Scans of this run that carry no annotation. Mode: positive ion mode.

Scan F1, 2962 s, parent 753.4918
(694.5125,100) (693.4252,47) (570.5973,16) (184.0410,15) (736.4153,9) (735.7769,8) (569.6471,6) (185.1453,4) (735.0593,4) (695.5776,4)

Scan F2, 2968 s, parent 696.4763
(584.3196,100) (528.2575,74) (640.3821,71) (592.3618,34) (536.2993,30) (364.1741,24) (363.1711,23) (527.2534,22) (221.1525,21) (472.1942,20) (583.3165,19) (648.4254,15) (567.3242,14) (471.1926,14) (480.2356,13) (623.3842,12) (511.2566,11) (419.2325,10) (309.2780,10) (510.2440,9) (535.2946,9) (420.2366,9)

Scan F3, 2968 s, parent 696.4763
(679.4177,100) (640.4130,31) (648.4604,23)

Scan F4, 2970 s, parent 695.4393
(583.3167,100) (527.2535,94) (639.3785,55) (471.1910,51) (363.1706,49) (184.0728,35) (535.2953,29) (591.3567,25) (221.1528,23) (419.2336,17) (647.4204,12) (509.2426,12) (480.2406,12) (185.0766,12) (479.2343,11) (347.1745,11) (186.0773,10) (307.1089,9) (536.3035,9) (237.1476,9) (695.4370,9) (453.1819,8)

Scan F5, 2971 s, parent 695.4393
(639.4052,100) (647.4886,72) (583.3590,11) (677.4867,7) (475.3097,6) (621.4438,6) (419.2572,5)

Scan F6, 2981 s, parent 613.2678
(596.1476,100) (239.2169,30) (594.7850,23) (339.9924,18) (557.4689,5)

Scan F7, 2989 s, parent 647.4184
(591.3928,100) (535.3379,23) (479.2776,12) (629.6016,6)

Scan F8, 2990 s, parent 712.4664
(184.0725,100) (583.3152,37) (199.1319,33) (639.3792,24) (309.2774,23) (571.4715,17) (527.2516,16) (311.2918,16) (269.2465,14) (285.2418,14) (227.1621,11) (109.1006,8) (647.4227,8) (215.1269,6) (311.1854,6) (582.3145,5) (326.1120,5) (641.8234,4) (534.8459,4) (680.5319,4) (149.8160,4) (572.3731,4)

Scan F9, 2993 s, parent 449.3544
(431.4796,100) (291.2606,70) (290.2137,65) (141.1577,61) (433.0543,57) (142.1548,46) (289.3157,30) (309.2414,27) (85.1087,25) (99.1096,20) (308.2098,19) (391.4323,17) (413.4966,13) (143.1667,13) (149.0646,10) (123.1508,9) (151.1237,8) (150.0670,7) (307.2552,6) (137.1556,5)

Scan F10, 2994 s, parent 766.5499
(679.4354,100) (625.5508,76) (749.6115,50) (748.6121,42) (375.2767,18) (581.6562,13) (403.3160,12) (184.1049,9) (579.5654,6) (580.6728,6) (647.4184,6) (720.7115,6) (707.4727,6) (377.3853,5) (392.3610,5) (413.3907,5) (364.2421,4)

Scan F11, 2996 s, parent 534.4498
(516.5403,100) (479.2969,55) (356.4112,30) (517.4316,19) (478.3924,12) (279.1773,11) (498.5706,10) (476.4856,7) (347.3579,7) (423.2266,5) (294.2386,5) (504.5860,4) (471.3513,4) (488.5307,4)

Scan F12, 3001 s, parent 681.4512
(607.3792,100) (551.3169,78) (663.4421,46) (550.3141,35) (606.3764,21) (513.2649,19) (569.3278,18) (495.2560,16) (512.2618,13) (497.2706,12) (553.3329,9) (494.2513,9) (496.2670,8) (568.3245,7) (625.3900,7) (549.3100,6)

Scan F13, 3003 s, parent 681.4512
(663.4984,100) (625.4536,68) (624.5117,16) (569.3538,8) (607.4400,7) (609.4574,6)

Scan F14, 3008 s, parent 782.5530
(184.0565,100) (185.0569,23) (764.6547,10) (695.4196,9) (641.6316,7) (186.0410,7) (723.5622,5)

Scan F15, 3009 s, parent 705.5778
(184.0425,100) (185.0198,29) (687.6201,15) (186.0423,10)

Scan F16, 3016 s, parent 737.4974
(679.6195,100) (552.4774,91) (719.5514,31) (183.9997,29) (678.5710,16) (551.4491,12) (720.6207,9) (596.5446,9) (661.2512,8) (677.5196,7) (553.2648,6) (639.4900,5) (650.3621,4)

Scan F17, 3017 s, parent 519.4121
(501.5378,100) (463.4415,14) (502.4550,10)

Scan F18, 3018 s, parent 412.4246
(394.4079,100) (412.4276,57) (300.2995,31) (395.4087,12) (301.1847,7) (338.3412,7) (370.4520,5) (356.4024,4)

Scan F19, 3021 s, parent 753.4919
(184.0725,100) (649.4246,29) (146.9810,17) (570.4539,11) (185.0758,11) (569.4519,7) (648.4216,6) (548.4726,4)

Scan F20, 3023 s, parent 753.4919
(707.5294,100) (694.5057,67) (735.7642,22) (184.0431,21) (693.6793,14) (736.5845,13) (706.5812,12) (649.4922,12) (695.5653,12) (570.5277,10) (680.4956,8) (648.6622,6) (379.4457,6) (734.7370,5)

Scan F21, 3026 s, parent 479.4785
(461.5378,100) (423.3073,78) (151.1283,61) (109.0811,44) (193.1815,40) (123.1317,38) (443.4967,34) (111.0937,33) (137.0973,23) (179.1273,21) (139.0958,19) (462.4459,17) (191.1583,14) (207.2422,13) (424.2743,13) (233.2085,12) (319.3578,10) (221.2725,10) (127.1250,8) (277.3359,8) (434.4111,8) (249.2492,7)

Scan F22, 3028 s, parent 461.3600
(289.1132,100) (303.1426,89) (155.1522,59) (99.1309,39) (307.2630,35) (321.1929,23) (149.0220,13) (443.5058,5) (195.1715,4)

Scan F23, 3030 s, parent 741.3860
(184.0726,100) (682.4539,15) (185.0763,12) (162.9550,10) (558.4576,7) (155.0100,6) (146.9812,5) (211.0353,4)

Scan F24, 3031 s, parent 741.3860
(682.4425,100) (724.3857,76) (723.6439,23) (184.1053,20) (696.4722,17) (678.3606,11) (600.5914,6) (558.5645,6)

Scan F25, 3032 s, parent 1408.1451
(704.6653,100) (887.7404,78) (703.7112,76) (886.7256,52) (705.6497,30) (888.7198,29) (703.0724,5) (718.6826,4)

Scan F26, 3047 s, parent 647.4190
(647.4202,100) (591.3581,32) (535.2954,18) (479.2331,3)

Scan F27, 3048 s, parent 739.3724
(184.0726,100) (155.0098,34) (211.0358,17) (648.4213,14) (185.0765,9) (401.2437,6) (95.0850,5) (109.1006,5) (647.4191,5) (135.1163,4)

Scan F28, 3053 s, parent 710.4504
(184.0726,100) (186.0770,47) (185.0763,38) (187.0799,9) (311.2955,7)

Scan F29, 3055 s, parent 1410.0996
(889.6554,100) (706.6637,71) (703.7114,61) (890.6738,48) (707.6182,32) (704.6936,31) (705.9110,11) (720.6707,8) (887.8690,5)

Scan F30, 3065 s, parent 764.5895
(579.5667,100) (706.6189,71) (623.5706,41) (184.0833,39) (578.5927,11) (577.5801,10) (746.6243,6)

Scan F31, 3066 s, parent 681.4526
(607.3793,100) (663.4421,94) (551.3170,36) (606.3770,19) (550.3143,16) (681.4443,7) (553.3335,6) (609.3940,5)

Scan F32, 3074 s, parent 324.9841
(307.2599,100) (289.2465,30) (269.3091,25) (267.3076,21) (241.0919,20) (279.3039,19) (225.1992,14) (213.2055,13) (308.3141,13) (137.0192,11) (280.2414,11) (265.2905,10) (293.2035,9) (151.2000,9) (123.0873,7) (119.0868,7) (179.2292,7) (121.1322,6) (226.2039,6) (215.1873,5) (227.0424,5) (180.9358,5)

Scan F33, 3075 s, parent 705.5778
(184.0726,100) (185.0762,26) (186.0770,10)

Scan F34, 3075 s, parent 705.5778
(184.0317,100) (185.0555,20) (687.6177,11) (186.0902,7)

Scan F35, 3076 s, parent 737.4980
(679.4316,100) (552.5552,59) (719.6241,9) (661.8061,8) (681.4663,7) (720.5683,7) (498.7296,6) (184.1240,6) (650.2928,5) (718.7275,5)

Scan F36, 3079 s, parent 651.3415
(634.2098,100) (295.2355,66) (321.9770,33) (595.3649,33) (594.4673,10) (277.2136,6)

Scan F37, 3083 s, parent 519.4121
(501.5024,100) (502.5247,21) (463.4360,11) (461.5385,10) (473.4678,5) (233.2956,4)

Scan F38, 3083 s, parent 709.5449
(184.0726,100) (185.0762,38) (186.0769,31) (124.9992,5) (187.0806,4)

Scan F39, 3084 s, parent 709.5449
(184.1137,100) (185.0824,39) (186.0593,29) (187.1410,5)

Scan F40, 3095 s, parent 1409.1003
(889.7169,100) (706.6370,74) (703.6425,69) (705.9514,14) (888.9814,13) (704.6752,12) (720.6735,9) (887.8126,8) (886.7767,4)

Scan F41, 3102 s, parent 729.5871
(184.0450,100) (670.5558,58) (711.6814,16) (669.6402,10) (546.5088,6)

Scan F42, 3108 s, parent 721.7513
(184.0726,100) (198.0880,18) (185.0761,14) (368.3881,9) (245.1530,9) (340.3190,8) (189.0907,7) (186.0769,5) (689.3524,5) (623.4970,5)

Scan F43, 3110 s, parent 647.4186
(591.3575,100) (647.4199,86) (535.2951,54) (479.2326,7)

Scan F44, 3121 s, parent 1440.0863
(733.5725,100) (707.5714,89) (706.5865,84) (732.6185,83) (734.5394,23) (708.5490,19) (747.5946,15) (721.5685,14) (746.5983,13) (720.5715,11) (1380.0198,7) (890.6123,7) (916.6116,6) (915.5829,5) (889.6229,4)

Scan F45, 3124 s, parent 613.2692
(255.2308,100) (283.2619,97) (284.2655,18) (256.2343,18)

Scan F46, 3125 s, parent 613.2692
(283.2712,100) (255.2609,81) (595.6534,42) (596.3478,37) (239.1996,21) (594.7116,17) (557.2775,16) (256.2851,13) (340.0125,8)

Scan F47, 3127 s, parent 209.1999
(148.9964,100) (191.0315,85) (167.0246,46) (139.1560,7)

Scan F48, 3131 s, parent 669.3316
(651.7867,100) (652.4818,83) (545.5007,83) (295.3196,51) (613.4869,40) (650.6776,30) (339.9610,14) (611.7748,13) (544.6128,13) (255.2675,9) (256.2770,9) (609.5734,8) (523.6242,6) (277.2250,6) (557.5886,6) (606.6400,5) (581.3903,5) (633.7636,5) (199.2009,5) (585.5831,4) (595.2826,4) (312.3601,4)

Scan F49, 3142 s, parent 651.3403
(634.2251,100) (295.2736,60) (321.9920,29) (277.2618,8) (595.3823,5) (632.2780,5)

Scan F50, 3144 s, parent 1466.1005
(733.6461,100) (732.6534,61) (734.6185,56) (747.6655,13) (746.6654,8) (748.6505,8) (916.7424,6) (1407.2432,5) (917.7948,4)

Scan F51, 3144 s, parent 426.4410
(408.4185,100) (396.4184,8)

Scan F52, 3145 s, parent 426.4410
(408.4619,100) (409.3981,12) (370.4534,6)

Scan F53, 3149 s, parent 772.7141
(184.0726,100) (185.0761,19) (326.3766,14) (186.0767,8)

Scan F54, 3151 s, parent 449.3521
(431.4422,100) (290.1752,55) (141.1105,55) (291.1320,54) (142.1687,40) (309.1823,24) (85.1041,24) (99.1295,19) (413.3988,19) (289.1199,19) (308.2049,18) (391.3053,13) (86.1088,10) (143.1827,9) (307.1914,8) (123.1647,7) (100.0927,7) (149.0576,6) (165.1371,6) (109.1039,6) (430.5181,5) (393.3816,5)

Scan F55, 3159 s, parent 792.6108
(607.5950,100) (734.6215,28) (606.6230,19) (184.0351,18) (605.6154,12) (733.5969,12) (651.5608,9)

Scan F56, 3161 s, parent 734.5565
(184.0292,100) (185.0668,27) (186.0501,10)

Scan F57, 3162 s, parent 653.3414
(636.3404,100) (635.7040,49) (295.2464,40) (297.3482,23) (324.0779,21) (296.3192,20) (597.4217,15) (322.0819,9) (634.7487,8) (569.3299,8) (323.0892,5) (593.6353,4) (369.4011,4)

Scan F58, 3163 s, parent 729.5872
(184.0456,100) (711.6230,20) (670.5705,13) (309.2957,11) (340.0662,5)

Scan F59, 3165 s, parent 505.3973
(487.4561,100) (449.4235,24) (459.5139,8) (469.5007,8) (447.4703,8) (488.5185,8) (277.2391,4) (379.3069,4)

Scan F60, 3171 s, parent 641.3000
(624.1389,100) (267.2374,56) (339.9718,23) (622.5616,5)

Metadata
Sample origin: Homo sapiens
Acquired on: LTQ Orbitrap Velos
Method: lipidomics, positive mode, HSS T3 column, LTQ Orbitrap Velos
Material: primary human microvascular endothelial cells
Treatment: icMERS-CoV infection
Extract: MPLEx chloroform phase (lipids)
Time: 36 h
Data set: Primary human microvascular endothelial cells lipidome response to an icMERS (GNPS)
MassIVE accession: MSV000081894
